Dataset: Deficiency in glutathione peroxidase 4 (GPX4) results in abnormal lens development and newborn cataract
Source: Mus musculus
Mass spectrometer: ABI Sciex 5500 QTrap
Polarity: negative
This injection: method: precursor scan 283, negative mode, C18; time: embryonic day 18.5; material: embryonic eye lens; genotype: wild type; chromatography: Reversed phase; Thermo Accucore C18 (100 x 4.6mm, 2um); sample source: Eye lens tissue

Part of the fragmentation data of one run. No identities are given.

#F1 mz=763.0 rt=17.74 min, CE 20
349.0;0.45, 350.9;0.36, 367.0;0.26, 375.0;0.32, 402.9;0.30,
421.1;0.38, 423.0;0.30, 434.9;0.55, 444.9;0.32, 452.9;0.26,
509.2;0.26, 519.0;0.32, 576.9;0.30, 598.9;0.32, 679.0;0.26,
683.0;0.45, 743.1;0.26, 762.9;1.00

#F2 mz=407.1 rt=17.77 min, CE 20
239.1;0.06, 262.9;0.07, 274.9;0.19, 292.9;0.36, 299.0;0.11,
303.0;0.13, 307.0;0.11, 310.9;0.36, 319.0;0.08, 320.9;0.07,
322.9;0.08, 327.0;0.14, 346.9;0.18, 367.0;0.36, 370.8;0.07,
386.9;0.23, 388.9;0.20, 406.9;1.00

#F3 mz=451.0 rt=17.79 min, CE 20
299.0;0.20, 307.0;0.71, 319.0;0.16, 325.0;0.14, 327.0;0.43,
331.0;0.13, 343.0;0.19, 345.0;0.20, 346.9;0.17, 351.0;0.18,
367.0;0.15, 370.9;0.36, 391.0;0.35, 410.9;0.25, 414.7;0.19,
430.9;0.36, 432.9;0.21, 450.9;1.00

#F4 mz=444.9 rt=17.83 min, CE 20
301.0;0.33, 318.9;0.10, 321.0;0.16, 325.0;0.12, 341.0;0.17,
345.0;0.20, 346.8;0.12, 352.8;0.17, 354.8;0.13, 359.0;0.10,
362.9;0.12, 364.9;0.27, 384.9;0.15, 399.0;0.10, 404.9;0.32,
424.9;0.32, 427.0;0.09, 444.9;1.00

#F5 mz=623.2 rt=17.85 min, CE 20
310.9;0.22, 335.0;0.24, 345.0;0.23, 351.0;0.33, 359.0;0.29,
379.0;0.36, 398.9;0.47, 418.9;0.40, 430.9;0.30, 439.0;0.35,
458.9;0.22, 478.9;0.25, 498.9;0.21, 502.9;0.40, 542.9;0.24,
562.9;0.40, 602.9;0.34, 622.9;1.00

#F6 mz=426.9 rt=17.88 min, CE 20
169.0;0.10, 283.0;0.07, 301.0;0.08, 303.0;0.08, 305.0;0.06,
315.0;0.11, 319.0;0.18, 320.9;0.07, 323.0;0.08, 343.0;0.09,
346.9;0.10, 352.8;0.11, 363.0;0.07, 367.0;0.21, 386.9;0.17,
406.9;0.43, 408.9;0.09, 426.9;1.00

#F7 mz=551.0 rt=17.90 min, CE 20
303.2;0.13, 327.0;0.24, 342.9;0.16, 347.0;0.22, 367.0;0.35,
386.9;0.28, 402.9;0.22, 406.9;0.28, 408.9;0.15, 426.9;0.17,
446.9;0.12, 450.9;0.11, 486.9;0.12, 490.9;0.16, 510.9;0.25,
530.9;0.27, 532.9;0.26, 550.9;1.00

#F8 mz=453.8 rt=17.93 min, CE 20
197.0;0.23, 308.1;0.23, 321.9;0.15, 328.0;0.15, 329.9;0.20,
330.2;0.19, 333.9;0.18, 350.0;0.26, 354.9;0.16, 373.9;0.37,
385.9;0.19, 394.0;0.19, 413.9;0.55, 415.9;0.12, 433.9;0.62,
453.4;0.12, 453.9;1.00, 454.1;0.28

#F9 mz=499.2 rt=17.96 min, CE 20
307.0;0.24, 311.0;0.18, 315.0;0.27, 329.0;0.25, 335.0;0.48,
347.0;0.19, 352.9;0.16, 355.0;0.54, 374.9;0.32, 378.9;0.17,
394.9;0.24, 399.0;0.17, 418.9;0.29, 438.9;0.27, 458.9;0.36,
478.9;0.38, 480.9;0.17, 498.9;1.00

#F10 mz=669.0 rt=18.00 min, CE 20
321.0;0.18, 340.9;0.25, 400.9;0.19, 424.9;0.26, 438.9;0.19,
440.9;0.30, 444.9;0.28, 445.4;0.25, 456.9;0.31, 464.9;0.61,
504.9;0.27, 527.0;0.22, 568.8;0.24, 604.8;0.23, 628.9;0.27,
648.9;0.38, 651.0;0.18, 668.9;1.00

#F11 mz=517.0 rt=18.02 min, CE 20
300.9;0.14, 313.0;0.18, 317.0;0.16, 329.0;0.14, 345.0;0.17,
351.0;0.15, 353.0;0.23, 372.9;0.30, 392.9;0.58, 397.0;0.14,
416.9;0.20, 429.0;0.16, 432.9;0.15, 436.9;0.20, 456.9;0.24,
477.0;0.29, 496.9;0.24, 516.9;1.00

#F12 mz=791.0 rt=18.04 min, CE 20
299.0;0.36, 342.9;0.36, 386.9;0.34, 410.9;0.46, 444.9;0.75,
476.9;0.64, 488.8;0.38, 494.9;0.54, 500.9;0.68, 506.9;0.54,
520.9;0.38, 526.9;0.70, 541.0;0.34, 566.9;0.39, 586.8;0.38,
589.2;0.41, 646.9;0.34, 790.8;1.00
